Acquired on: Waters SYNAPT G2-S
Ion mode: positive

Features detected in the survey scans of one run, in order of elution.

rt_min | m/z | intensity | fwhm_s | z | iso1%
0.67 | 122.060 | 1.9e4 | 5 | - | -
0.67 | 201.007 | 1.5e4 | 7 | - | -
0.67 | 211.075 | 1.1e4 | 9 | 1 | 18
0.67 | 219.017 | 6.0e3 | 5 | - | -
0.67 | 213.054 | 5.8e3 | 9 | - | -
0.67 | 391.218 | 4.0e3 | 4 | - | -
0.67 | 340.103 | 3.9e3 | 6 | - | -
0.67 | 255.065 | 3.7e3 | 13 | - | -
0.67 | 259.087 | 3.6e3 | 12 | - | -
0.68 | 154.050 | 1.5e4 | 7 | - | -
0.68 | 230.081 | 1.4e4 | 4 | - | -
0.68 | 350.123 | 1.0e4 | 8 | - | -
0.68 | 153.041 | 8.4e3 | 6 | - | -
0.68 | 311.970 | 4.0e3 | 6 | - | -
0.71 | 136.062 | 3.9e4 | 5 | - | -
0.71 | 166.086 | 1.8e4 | 7 | - | -
0.71 | 281.149 | 1.5e4 | 6 | - | -
0.71 | 154.942 | 1.3e4 | 53 | - | -
0.71 | 182.012 | 1.2e4 | 6 | - | -
0.71 | 156.033 | 1.0e4 | 7 | - | -
0.71 | 364.100 | 9.7e3 | 5 | - | -
0.71 | 232.154 | 9.2e3 | 5 | - | -
0.71 | 170.039 | 9.1e3 | 4 | - | -
0.71 | 166.018 | 7.8e3 | 5 | - | -
0.71 | 165.102 | 7.3e3 | 6 | - | -
0.71 | 380.066 | 7.0e3 | 6 | - | -
0.71 | 138.023 | 6.7e3 | 5 | - | -
0.71 | 172.952 | 6.6e3 | 77 | - | -
0.71 | 200.023 | 6.3e3 | 6 | - | -
0.71 | 174.044 | 6.2e3 | 6 | - | -
0.71 | 192.888 | 4.3e3 | 82 | - | -
0.71 | 222.043 | 4.2e3 | 6 | - | -
0.71 | 178.072 | 3.8e3 | 9 | - | -
0.71 | 118.921 | 3.6e3 | 22 | - | -
0.73 | 325.089 | 6.5e4 | 3 | 1 | 13
0.73 | 387.059 | 3.0e4 | 3 | - | -
0.73 | 354.070 | 2.9e4 | 5 | 1 | 13
0.73 | 291.075 | 2.7e4 | 5 | - | -
0.73 | 282.144 | 1.9e4 | 6 | - | -
0.73 | 404.049 | 1.6e4 | 3 | - | -
0.73 | 140.047 | 1.6e4 | 3 | - | -
0.73 | 337.080 | 1.5e4 | 5 | - | -
0.73 | 164.986 | 1.1e4 | 9 | 1 | 11
0.73 | 205.028 | 8.5e3 | 5 | - | -
0.73 | 127.039 | 7.9e3 | 8 | - | -
0.73 | 327.065 | 7.5e3 | 3 | - | -
0.73 | 182.996 | 6.9e3 | 8 | - | -
0.73 | 307.046 | 6.7e3 | 5 | - | -
0.73 | 341.055 | 6.5e3 | 4 | - | -
0.73 | 259.135 | 6.5e3 | 5 | - | -
0.73 | 124.076 | 5.0e3 | 7 | - | -
0.73 | 198.123 | 5.0e3 | 7 | - | -
0.73 | 98.976 | 4.8e3 | 6 | - | -
0.73 | 309.085 | 4.0e3 | 6 | - | -
0.73 | 171.032 | 3.9e3 | 8 | - | -
0.73 | 110.976 | 3.7e3 | 8 | - | -
0.75 | 290.159 | 7.1e4 | 5 | 1 | 14
0.75 | 223.105 | 3.2e4 | 4 | - | -
0.75 | 243.145 | 1.1e4 | 4 | - | -
0.75 | 160.076 | 7.6e3 | 3 | - | -
0.75 | 189.043 | 7.1e3 | 6 | - | -
0.75 | 270.091 | 7.0e3 | 4 | - | -
0.75 | 671.307 | 5.8e3 | 4 | - | -
0.75 | 189.087 | 4.9e3 | 8 | - | -
0.75 | 332.169 | 4.3e3 | 8 | - | -
0.75 | 180.981 | 3.8e3 | 8 | - | -
0.78 | 170.997 | 1.2e4 | 4 | - | -
0.78 | 124.991 | 6.3e3 | 5 | - | -
0.78 | 269.026 | 6.3e3 | 6 | - | -
0.78 | 120.081 | 5.6e3 | 5 | - | -
0.78 | 143.002 | 4.9e3 | 4 | - | -
0.78 | 484.241 | 3.6e3 | 5 | - | -
0.78 | 356.192 | 3.5e3 | 6 | - | -
0.80 | 382.076 | 1.3e4 | 6 | 1 | 29
0.80 | 206.044 | 1.1e4 | 5 | - | -
0.80 | 167.056 | 7.4e3 | 4 | - | -
0.80 | 279.170 | 6.4e3 | 4 | - | -
0.80 | 296.160 | 5.0e3 | 4 | - | -
0.80 | 440.166 | 3.7e3 | 4 | - | -
0.81 | 158.049 | 3.5e4 | 6 | - | -
0.81 | 184.028 | 3.2e4 | 6 | 1 | 6
0.81 | 176.059 | 2.1e4 | 6 | - | -
0.81 | 140.039 | 2.0e4 | 6 | - | -
0.81 | 202.038 | 1.8e4 | 6 | - | -
0.81 | 329.102 | 1.4e4 | 5 | - | -
0.81 | 162.071 | 1.2e4 | 6 | - | -
0.81 | 249.134 | 1.2e4 | 4 | - | -
0.81 | 313.985 | 1.0e4 | 6 | - | -
0.81 | 256.111 | 1.0e4 | 5 | - | -
0.81 | 144.060 | 6.6e3 | 6 | - | -
0.81 | 220.049 | 6.0e3 | 6 | - | -
0.81 | 315.111 | 5.7e3 | 4 | - | -
0.81 | 266.027 | 5.2e3 | 5 | - | -
0.81 | 268.165 | 4.9e3 | 6 | - | -
0.81 | 164.066 | 4.4e3 | 5 | - | -
0.83 | 281.149 | 2.4e4 | 4 | - | -
0.83 | 166.072 | 1.3e4 | 5 | - | -
0.83 | 194.068 | 8.1e3 | 5 | - | -
0.85 | 169.043 | 2.8e4 | 5 | 1 | 12
0.85 | 301.139 | 1.8e4 | 4 | - | -
